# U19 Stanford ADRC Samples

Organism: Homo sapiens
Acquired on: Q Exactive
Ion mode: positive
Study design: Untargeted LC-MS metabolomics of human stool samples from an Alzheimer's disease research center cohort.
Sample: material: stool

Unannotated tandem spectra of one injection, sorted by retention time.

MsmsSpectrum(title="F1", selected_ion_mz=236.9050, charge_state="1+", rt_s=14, ms2={
    104.107: 999,
    105.111: 629,
    122.925: 54,
    218.102: 53,
    172.952: 53,
    210.023: 46,
    81.034: 42,
    202.071: 40,
    84.081: 32,
    220.118: 30,
    97.028: 28,
    184.044: 27,
    87.044: 26,
    218.139: 26,
    220.082: 25,
    200.092: 23,
    202.108: 21,
    195.969: 21
})

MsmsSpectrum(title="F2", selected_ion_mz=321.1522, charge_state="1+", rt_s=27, ms2={
    321.152: 999,
    210.076: 20,
    192.066: 19,
    111.044: 15,
    304.118: 15,
    84.081: 15,
    141.066: 14,
    130.086: 14,
    228.087: 12,
    70.065: 12,
    267.134: 11,
    138.019: 11,
    141.055: 11,
    85.029: 10,
    96.044: 10,
    81.034: 9,
    304.138: 9,
    83.049: 8
})

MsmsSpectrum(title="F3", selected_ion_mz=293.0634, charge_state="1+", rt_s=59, ms2={
    293.063: 999,
    188.071: 109,
    87.044: 96,
    96.045: 78,
    70.066: 70,
    116.071: 69,
    206.082: 63,
    114.055: 60,
    90.977: 57,
    250.129: 55,
    91.893: 48,
    81.034: 47,
    91.890: 45,
    83.049: 44,
    169.084: 39,
    219.172: 38,
    85.065: 37,
    274.108: 37
})

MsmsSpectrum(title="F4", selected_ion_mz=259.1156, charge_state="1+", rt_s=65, ms2={
    259.116: 999,
    224.092: 63,
    123.081: 61,
    224.165: 55,
    207.102: 49,
    109.029: 43,
    240.160: 41,
    84.081: 40,
    242.176: 37,
    97.065: 33,
    138.092: 32,
    99.044: 31,
    195.102: 30,
    165.091: 30,
    95.049: 30,
    91.892: 28,
    242.103: 28,
    225.113: 27
})

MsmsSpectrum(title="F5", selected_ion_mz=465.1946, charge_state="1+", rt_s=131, ms2={
    465.195: 999,
    127.039: 126,
    145.050: 81,
    86.097: 66,
    85.028: 66,
    391.156: 65,
    111.077: 58,
    69.067: 57,
    81.034: 51
})

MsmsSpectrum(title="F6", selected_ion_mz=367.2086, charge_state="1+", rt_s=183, ms2={
    367.209: 999,
    99.044: 87,
    349.199: 80,
    168.102: 79,
    205.050: 78,
    149.096: 70,
    189.128: 70,
    109.065: 70,
    165.091: 69,
    333.206: 68,
    180.102: 67,
    125.097: 65,
    121.102: 62,
    95.086: 59,
    139.076: 59,
    331.190: 57,
    95.049: 57,
    123.081: 54
})
